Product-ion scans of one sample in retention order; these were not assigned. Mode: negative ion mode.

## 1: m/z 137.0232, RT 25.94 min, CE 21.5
m/z | 80.9341 | 93.0331 | 108.0203 | 108.8984 | 137.0236
abundance | 92 | 956 | 186 | 115 | 999

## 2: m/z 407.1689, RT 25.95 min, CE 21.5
m/z | 84.1038 | 112.9841 | 116.0293 | 163.8885 | 171.1756
abundance | 86 | 999 | 67 | 69 | 61

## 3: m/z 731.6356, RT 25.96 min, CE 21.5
m/z | 70.5279 | 81.2897 | 81.2951 | 687.6434 | 731.6348
abundance | 34 | 11 | 53 | 57 | 999

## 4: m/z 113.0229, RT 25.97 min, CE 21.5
m/z | 59.0487 | 68.9942
abundance | 17 | 999

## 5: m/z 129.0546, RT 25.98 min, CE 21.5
m/z | 70.9021 | 73.9391 | 85.0280 | 99.9243 | 101.0228 | 129.0546
abundance | 848 | 236 | 999 | 409 | 280 | 446

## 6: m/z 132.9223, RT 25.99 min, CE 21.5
m/z | 100.9322 | 115.9194 | 116.9195 | 132.9222
abundance | 69 | 999 | 49 | 190

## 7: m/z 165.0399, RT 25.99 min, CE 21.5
m/z | 72.0533 | 121.0284 | 121.9916 | 149.0085 | 150.0070 | 165.0401
abundance | 32 | 213 | 24 | 999 | 40 | 751

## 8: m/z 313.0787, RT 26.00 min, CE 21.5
m/z | 69.9477 | 69.9520 | 75.0073 | 77.9786 | 91.0206 | 93.0000 | 112.9838 | 135.8181 | 153.8616 | 163.8397 | 255.2325 | 297.0462
abundance | 36 | 111 | 225 | 12 | 999 | 17 | 14 | 13 | 13 | 50 | 31 | 55

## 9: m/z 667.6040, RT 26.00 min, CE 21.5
m/z | 70.7714 | 74.1802 | 623.6121 | 667.6038
abundance | 22 | 55 | 70 | 999

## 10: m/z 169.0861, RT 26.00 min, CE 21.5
m/z | 52.9869 | 71.0488 | 97.0644 | 125.0595 | 125.0959 | 169.0860
abundance | 63 | 70 | 102 | 85 | 999 | 530

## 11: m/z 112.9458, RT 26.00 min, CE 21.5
m/z | 59.0487 | 68.9943
abundance | 16 | 999

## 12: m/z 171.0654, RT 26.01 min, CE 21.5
m/z | 90.9999 | 127.0751 | 127.1115 | 171.0650
abundance | 110 | 999 | 170 | 867

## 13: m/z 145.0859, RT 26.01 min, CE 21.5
m/z | 71.0779 | 71.0814 | 83.0488 | 99.0801 | 99.9245 | 100.9322 | 101.0595 | 101.9323 | 115.9194 | 116.9195 | 116.9272 | 145.0860
abundance | 29 | 23 | 82 | 43 | 61 | 375 | 82 | 34 | 999 | 127 | 45 | 58

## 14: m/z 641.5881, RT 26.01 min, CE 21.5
m/z | 597.5981 | 641.5883
abundance | 73 | 999

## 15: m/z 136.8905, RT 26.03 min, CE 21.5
m/z | 93.0332 | 108.8982 | 120.9299 | 136.8905
abundance | 304 | 39 | 26 | 999

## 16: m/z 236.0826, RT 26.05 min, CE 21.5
m/z | 87.9240 | 91.9299 | 103.9187 | 107.9246 | 112.9845 | 145.9296 | 174.0088 | 176.0243 | 178.0400 | 190.9274 | 203.8656 | 203.9404 | 204.9395 | 236.0832
abundance | 82 | 230 | 385 | 109 | 77 | 176 | 233 | 786 | 999 | 139 | 90 | 173 | 171 | 210

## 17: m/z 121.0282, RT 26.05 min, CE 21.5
m/z | 61.0311 | 71.0740 | 94.0281 | 121.0282
abundance | 30 | 115 | 54 | 999

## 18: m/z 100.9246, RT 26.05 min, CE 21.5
m/z | 83.9294 | 100.9246
abundance | 19 | 999

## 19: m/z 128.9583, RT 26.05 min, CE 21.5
m/z | 56.9324 | 85.0278 | 99.9240 | 101.0228 | 117.9346
abundance | 217 | 999 | 495 | 264 | 227

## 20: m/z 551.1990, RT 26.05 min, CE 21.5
m/z | 68.9943 | 69.9587 | 93.1075 | 112.9842 | 344.7686 | 420.9674
abundance | 106 | 20 | 16 | 999 | 20 | 19

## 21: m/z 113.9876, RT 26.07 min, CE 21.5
m/z | 57.0332 | 59.0487 | 68.9943 | 69.9976 | 79.9720 | 95.0649 | 97.9298 | 108.9744 | 113.9876
abundance | 24 | 47 | 999 | 860 | 13 | 11 | 100 | 11 | 169

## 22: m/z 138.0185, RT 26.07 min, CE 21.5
m/z | 94.0753 | 103.9531 | 108.0204 | 111.0069 | 138.0184
abundance | 19 | 17 | 127 | 22 | 999

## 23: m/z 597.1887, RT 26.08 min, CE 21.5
m/z | 51.0211 | 53.9831 | 100.9322 | 111.1034 | 112.9839 | 115.9194 | 158.9745 | 444.3887
abundance | 29 | 30 | 206 | 30 | 142 | 431 | 999 | 34

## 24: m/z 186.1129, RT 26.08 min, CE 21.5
m/z | 51.8998 | 55.9301 | 90.1090 | 99.9238 | 104.0973 | 104.9608 | 125.0958 | 127.8883 | 139.8880 | 141.9038 | 142.8971 | 158.8920 | 186.1127
abundance | 24 | 26 | 23 | 30 | 26 | 24 | 504 | 42 | 55 | 57 | 167 | 324 | 999

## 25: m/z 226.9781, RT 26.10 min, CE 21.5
m/z | 68.9942 | 112.9842 | 115.9194 | 158.9752
abundance | 83 | 999 | 10 | 26

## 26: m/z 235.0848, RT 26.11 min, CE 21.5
m/z | 90.9319 | 102.9320 | 103.9186 | 106.9270 | 128.9842 | 145.0161 | 145.9290 | 146.9586 | 160.8913 | 173.0109 | 176.0242 | 178.0401 | 202.9398 | 235.0845
abundance | 634 | 240 | 215 | 250 | 240 | 999 | 128 | 661 | 273 | 171 | 134 | 158 | 478 | 153

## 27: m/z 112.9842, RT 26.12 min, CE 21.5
m/z | 59.0487 | 68.9942 | 112.9842
abundance | 16 | 999 | 92

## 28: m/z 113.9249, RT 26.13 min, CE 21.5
m/z | 57.0330 | 59.0486 | 68.9942 | 69.9976 | 70.9665 | 97.9300 | 113.9249
abundance | 28 | 44 | 999 | 853 | 73 | 77 | 612

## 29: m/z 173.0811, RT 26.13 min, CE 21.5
m/z | 57.0331 | 59.0124 | 99.9245 | 111.0801 | 115.9197 | 127.1111 | 129.0549 | 129.0909 | 129.8782 | 145.0341 | 154.9451 | 155.8860 | 173.0810
abundance | 48 | 99 | 70 | 523 | 46 | 36 | 38 | 77 | 269 | 51 | 47 | 45 | 999

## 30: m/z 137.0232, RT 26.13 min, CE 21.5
m/z | 93.0331 | 104.1225 | 108.0203 | 108.8983 | 137.0232
abundance | 999 | 68 | 222 | 151 | 849

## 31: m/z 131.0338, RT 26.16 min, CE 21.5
m/z | 85.0645 | 87.0437 | 99.9243 | 113.0309 | 113.9248 | 131.0338
abundance | 257 | 747 | 610 | 107 | 999 | 446

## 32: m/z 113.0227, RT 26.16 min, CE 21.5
m/z | 59.0488 | 68.9942
abundance | 18 | 999

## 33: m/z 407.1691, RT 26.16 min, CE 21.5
m/z | 68.9942 | 70.8795 | 80.0866 | 112.9842 | 138.8331 | 247.1893 | 298.1074 | 312.7904 | 359.1081 | 378.9627
abundance | 64 | 151 | 34 | 999 | 38 | 34 | 39 | 32 | 48 | 40

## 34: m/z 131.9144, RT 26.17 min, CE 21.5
m/z | 65.8817 | 71.0761 | 71.0800 | 71.0832 | 99.9244 | 100.9323 | 115.9194
abundance | 13 | 34 | 33 | 18 | 98 | 50 | 999

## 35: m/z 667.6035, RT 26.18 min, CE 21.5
m/z | 59.0254 | 69.9837 | 128.1634 | 385.2986 | 622.3646 | 623.6193 | 667.6039
abundance | 8 | 10 | 9 | 11 | 11 | 49 | 999

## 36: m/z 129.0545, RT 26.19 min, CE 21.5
m/z | 79.9619 | 85.0278 | 95.9324 | 99.9243 | 101.0230 | 129.0542
abundance | 220 | 999 | 214 | 478 | 320 | 497

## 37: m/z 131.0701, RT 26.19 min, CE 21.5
m/z | 70.8979 | 70.9021 | 85.0643 | 87.0434 | 99.9245 | 113.9249 | 131.0702
abundance | 426 | 197 | 387 | 798 | 365 | 999 | 605

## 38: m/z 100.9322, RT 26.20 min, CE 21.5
m/z | 99.9244 | 100.8985 | 100.9246 | 100.9322 | 100.9441 | 100.9667 | 101.0222
abundance | 353 | 9 | 440 | 999 | 128 | 8 | 7

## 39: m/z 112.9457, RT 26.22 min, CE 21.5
m/z | 59.0487 | 68.9942
abundance | 14 | 999

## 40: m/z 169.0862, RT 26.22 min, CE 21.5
m/z | 55.0174 | 71.0488 | 97.0645 | 123.0803 | 125.0594 | 125.0959 | 134.8640 | 141.9459 | 169.0864
abundance | 44 | 125 | 149 | 73 | 93 | 999 | 118 | 51 | 470

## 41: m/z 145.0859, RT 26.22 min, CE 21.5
m/z | 83.0488 | 99.0802 | 99.9243 | 100.9322 | 101.0594 | 101.1364 | 101.9324 | 115.9194 | 116.9195 | 116.9273 | 132.9217 | 145.0856
abundance | 83 | 26 | 47 | 393 | 85 | 10 | 39 | 999 | 106 | 48 | 10 | 53

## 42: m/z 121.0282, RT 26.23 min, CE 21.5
m/z | 83.9043 | 121.0282
abundance | 29 | 999

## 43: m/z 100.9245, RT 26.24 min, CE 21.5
m/z | 57.0330 | 71.0335 | 100.9246
abundance | 16 | 17 | 999

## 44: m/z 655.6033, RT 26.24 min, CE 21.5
m/z | 70.0640 | 389.0707 | 611.6157 | 614.4575 | 655.6035
abundance | 8 | 7 | 61 | 8 | 999

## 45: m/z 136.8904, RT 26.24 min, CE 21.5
m/z | 54.0633 | 70.0498 | 70.0531 | 93.0331 | 93.0444 | 108.0201 | 117.9627 | 136.8905
abundance | 23 | 41 | 226 | 298 | 46 | 34 | 21 | 999

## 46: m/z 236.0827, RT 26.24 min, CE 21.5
m/z | 87.9240 | 91.9300 | 103.9187 | 107.9250 | 145.9294 | 146.9380 | 174.0093 | 176.0245 | 178.0402 | 190.9280 | 203.8635 | 203.9404 | 204.9401 | 236.0831
abundance | 95 | 189 | 344 | 134 | 218 | 118 | 294 | 846 | 999 | 157 | 125 | 233 | 160 | 277

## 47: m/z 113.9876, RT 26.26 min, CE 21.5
m/z | 57.0330 | 59.0487 | 68.9942 | 69.9976 | 97.9298 | 113.9876
abundance | 47 | 41 | 999 | 848 | 82 | 180

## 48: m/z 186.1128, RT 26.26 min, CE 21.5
m/z | 50.9434 | 57.9740 | 99.9240 | 125.0959 | 127.8880 | 139.8880 | 140.8856 | 142.0939 | 142.8970 | 143.0707 | 158.8921 | 186.1127
abundance | 18 | 40 | 25 | 572 | 36 | 60 | 20 | 25 | 234 | 22 | 399 | 999

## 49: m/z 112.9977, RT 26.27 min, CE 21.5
m/z | 59.0487 | 68.9942
abundance | 20 | 999

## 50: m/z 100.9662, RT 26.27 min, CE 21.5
m/z | 57.0330 | 67.0446 | 83.9294 | 100.9664
abundance | 999 | 785 | 871 | 865

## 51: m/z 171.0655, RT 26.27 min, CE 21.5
m/z | 112.9844 | 127.0752 | 127.1108 | 134.8643 | 134.8942 | 136.8611 | 141.0409 | 171.0657
abundance | 197 | 999 | 154 | 144 | 142 | 207 | 112 | 767

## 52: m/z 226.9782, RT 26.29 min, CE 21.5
m/z | 68.9942 | 112.9842 | 158.9743
abundance | 77 | 999 | 18

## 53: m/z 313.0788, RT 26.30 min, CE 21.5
m/z | 75.0073 | 91.0206 | 92.9997 | 112.9840 | 163.8389 | 175.8749 | 189.0827 | 255.2327 | 297.0463
abundance | 224 | 999 | 18 | 15 | 29 | 16 | 14 | 36 | 64

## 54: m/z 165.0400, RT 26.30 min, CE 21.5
m/z | 70.8980 | 70.9020 | 74.9894 | 121.0282 | 136.9311 | 149.0085 | 150.0088 | 165.0403
abundance | 42 | 119 | 47 | 241 | 26 | 999 | 26 | 801

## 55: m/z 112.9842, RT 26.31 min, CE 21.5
m/z | 59.0487 | 68.9942 | 112.9842
abundance | 19 | 999 | 98

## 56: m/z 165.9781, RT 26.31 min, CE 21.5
m/z | 57.9743 | 134.0060 | 150.0090 | 165.9781
abundance | 8 | 11 | 15 | 999

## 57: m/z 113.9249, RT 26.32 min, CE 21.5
m/z | 57.0330 | 59.0486 | 68.9942 | 69.9976 | 70.0281 | 97.9300 | 107.0327 | 113.9249
abundance | 18 | 52 | 999 | 839 | 15 | 81 | 14 | 592

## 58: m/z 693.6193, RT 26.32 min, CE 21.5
m/z | 77.0709 | 85.8831 | 649.6281 | 693.6191
abundance | 55 | 9 | 51 | 999

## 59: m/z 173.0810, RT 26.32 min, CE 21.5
m/z | 59.0124 | 68.9329 | 99.9242 | 111.0801 | 115.9194 | 116.9270 | 125.9280 | 127.1116 | 129.0907 | 129.8780 | 138.1334 | 154.9463 | 156.8930 | 173.0810
abundance | 74 | 769 | 95 | 529 | 46 | 69 | 41 | 57 | 81 | 251 | 34 | 36 | 38 | 999

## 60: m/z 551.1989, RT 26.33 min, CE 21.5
m/z | 55.0100 | 68.9942 | 75.9683 | 112.9843 | 151.0162 | 194.2040 | 203.2544 | 236.8021 | 297.3320
abundance | 22 | 100 | 20 | 999 | 22 | 23 | 23 | 27 | 24

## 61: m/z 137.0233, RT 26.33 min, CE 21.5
m/z | 93.0331 | 108.0200 | 120.9298 | 137.0231
abundance | 969 | 232 | 101 | 999

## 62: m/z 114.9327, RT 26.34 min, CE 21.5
m/z | 59.0123 | 68.9943 | 69.9978 | 71.0123 | 97.9299 | 99.9244 | 114.9327
abundance | 31 | 548 | 25 | 45 | 103 | 519 | 999

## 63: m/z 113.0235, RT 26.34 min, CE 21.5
m/z | 59.0488 | 68.9942
abundance | 17 | 999

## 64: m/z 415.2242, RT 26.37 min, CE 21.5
m/z | 70.2507 | 83.4991 | 83.7484 | 89.1852 | 172.9046 | 296.4262
abundance | 999 | 115 | 113 | 120 | 148 | 129

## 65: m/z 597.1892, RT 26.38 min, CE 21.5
m/z | 71.9265 | 100.9322 | 112.9843 | 115.9193 | 158.9745 | 216.0616 | 254.9645 | 395.8358
abundance | 37 | 180 | 136 | 447 | 999 | 42 | 38 | 48

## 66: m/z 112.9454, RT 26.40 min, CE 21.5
m/z | 59.0487 | 68.9942
abundance | 15 | 999

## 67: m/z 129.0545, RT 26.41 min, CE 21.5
m/z | 61.9868 | 71.0725 | 71.0787 | 71.0823 | 84.9837 | 85.0281 | 99.9245 | 101.0227 | 129.0540
abundance | 185 | 266 | 544 | 438 | 222 | 999 | 337 | 379 | 263

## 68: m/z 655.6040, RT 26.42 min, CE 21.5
m/z | 611.6141 | 655.6036
abundance | 65 | 999

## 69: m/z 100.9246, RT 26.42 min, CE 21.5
m/z | 99.9244 | 100.8952 | 100.9026 | 100.9246 | 100.9321 | 100.9660
abundance | 373 | 8 | 10 | 436 | 999 | 16

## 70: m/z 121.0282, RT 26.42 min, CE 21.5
m/z | 63.0231 | 63.0459 | 75.9372 | 94.0284 | 121.0282
abundance | 26 | 28 | 27 | 42 | 999

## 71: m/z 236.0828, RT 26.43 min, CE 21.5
m/z | 91.9301 | 103.9190 | 107.9251 | 112.9844 | 145.9301 | 146.9378 | 174.0086 | 176.0243 | 178.0401 | 190.9276 | 203.8642 | 203.9410 | 204.9391 | 236.0835
abundance | 278 | 570 | 84 | 113 | 154 | 75 | 328 | 826 | 999 | 156 | 147 | 227 | 218 | 216

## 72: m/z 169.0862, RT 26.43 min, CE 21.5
m/z | 62.9864 | 71.0491 | 97.0645 | 125.0596 | 125.0958 | 169.0862
abundance | 56 | 64 | 110 | 196 | 999 | 505

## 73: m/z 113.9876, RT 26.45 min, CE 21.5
m/z | 57.0331 | 59.0487 | 63.0721 | 68.9942 | 69.9976 | 97.9297 | 113.9876
abundance | 37 | 40 | 14 | 999 | 888 | 85 | 159

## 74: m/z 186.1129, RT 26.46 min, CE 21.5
m/z | 69.9370 | 70.9145 | 70.9185 | 97.9135 | 99.9242 | 115.9193 | 125.0959 | 127.8878 | 139.8882 | 140.8855 | 141.9040 | 142.8972 | 158.8919 | 186.1128
abundance | 25 | 64 | 57 | 41 | 40 | 45 | 515 | 53 | 114 | 43 | 92 | 282 | 364 | 999

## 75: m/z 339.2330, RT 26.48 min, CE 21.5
m/z | 163.1114 | 339.2329
abundance | 32 | 999

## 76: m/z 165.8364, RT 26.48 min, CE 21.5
m/z | 57.9741 | 61.9867 | 76.9186 | 122.0592 | 134.0059 | 165.8364
abundance | 12 | 14 | 11 | 11 | 27 | 999

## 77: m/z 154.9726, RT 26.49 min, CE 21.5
m/z | 58.9900 | 59.0489 | 60.9856 | 68.9942 | 83.0486 | 101.0368 | 110.9830 | 111.0435 | 111.0798 | 112.9842 | 154.9728
abundance | 130 | 10 | 246 | 194 | 14 | 21 | 34 | 16 | 12 | 999 | 42

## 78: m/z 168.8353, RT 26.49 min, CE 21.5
m/z | 50.9870 | 97.0643 | 100.9666 | 123.0809 | 125.0592 | 125.0958 | 168.8352
abundance | 15 | 23 | 16 | 19 | 46 | 277 | 999

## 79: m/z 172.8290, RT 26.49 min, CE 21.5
m/z | 59.0124 | 71.0760 | 71.0806 | 78.9532 | 111.0801 | 112.9843 | 127.1114 | 128.8800 | 129.0910 | 129.8780 | 145.0342 | 154.9467 | 156.8939 | 172.8298
abundance | 29 | 37 | 29 | 17 | 213 | 25 | 19 | 27 | 28 | 179 | 22 | 20 | 17 | 999

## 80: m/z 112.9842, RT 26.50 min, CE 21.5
m/z | 59.0488 | 68.9942 | 70.9330 | 112.9842
abundance | 13 | 999 | 12 | 95

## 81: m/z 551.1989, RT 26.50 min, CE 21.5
m/z | 68.9942 | 112.9842
abundance | 106 | 999

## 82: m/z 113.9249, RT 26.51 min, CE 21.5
m/z | 57.0330 | 59.0486 | 66.9573 | 68.9942 | 69.9583 | 69.9976 | 97.9299 | 113.9249
abundance | 23 | 54 | 21 | 999 | 211 | 881 | 78 | 648

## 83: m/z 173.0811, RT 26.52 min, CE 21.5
m/z | 59.0123 | 71.0747 | 71.0799 | 71.0832 | 111.0802 | 112.9842 | 115.9191 | 116.9270 | 128.8799 | 129.0910 | 129.8780 | 154.9463 | 156.8933 | 173.0810
abundance | 81 | 68 | 80 | 75 | 480 | 114 | 97 | 117 | 74 | 85 | 999 | 61 | 60 | 937

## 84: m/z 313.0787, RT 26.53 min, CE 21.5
m/z | 74.9892 | 75.0073 | 91.0206 | 93.0000 | 163.8394 | 255.2331 | 297.0470
abundance | 26 | 108 | 999 | 20 | 57 | 13 | 72

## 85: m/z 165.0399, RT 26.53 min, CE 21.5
m/z | 74.9894 | 92.9998 | 93.0331 | 96.9587 | 99.0666 | 121.0283 | 136.9312 | 149.0084 | 150.0085 | 165.0400
abundance | 29 | 15 | 14 | 30 | 15 | 110 | 18 | 999 | 33 | 698

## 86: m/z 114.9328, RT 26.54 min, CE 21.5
m/z | 68.9942 | 70.9669 | 71.0677 | 97.0280 | 97.9297 | 99.9244 | 114.9327
abundance | 349 | 109 | 18 | 20 | 115 | 505 | 999

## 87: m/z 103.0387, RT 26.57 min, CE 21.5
m/z | 57.0331 | 59.0125 | 59.0486 | 100.9243 | 103.0385
abundance | 999 | 72 | 200 | 149 | 360

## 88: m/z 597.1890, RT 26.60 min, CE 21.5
m/z | 66.9383 | 100.9320 | 106.9287 | 112.9840 | 115.9192 | 158.9745 | 256.9795 | 435.0859 | 467.9039 | 499.7863 | 579.5263
abundance | 47 | 164 | 44 | 143 | 349 | 999 | 53 | 53 | 54 | 52 | 64

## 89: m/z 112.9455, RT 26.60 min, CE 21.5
m/z | 59.0487 | 68.9942
abundance | 16 | 999

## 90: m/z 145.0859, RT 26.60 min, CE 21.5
m/z | 59.0127 | 71.0761 | 71.0803 | 83.0488 | 89.8848 | 99.0801 | 99.9241 | 100.9322 | 101.0594 | 101.9323 | 115.9194 | 116.9193 | 116.9272 | 145.0858
abundance | 14 | 37 | 26 | 144 | 11 | 40 | 51 | 360 | 119 | 43 | 999 | 90 | 49 | 67

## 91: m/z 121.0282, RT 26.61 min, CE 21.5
m/z | 70.0515 | 121.0282
abundance | 257 | 999

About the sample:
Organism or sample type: Solanum lycopersicum
Instrument: Thermo Q Exactive Plus Orbitrap
Sample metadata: strain: Moneymaker; method: C30 reversed phase, negative mode; extract: isopropanol/chloroform/methanol lipid extraction; treatment: hypoxia (48 h waterlogging); material: roots
Data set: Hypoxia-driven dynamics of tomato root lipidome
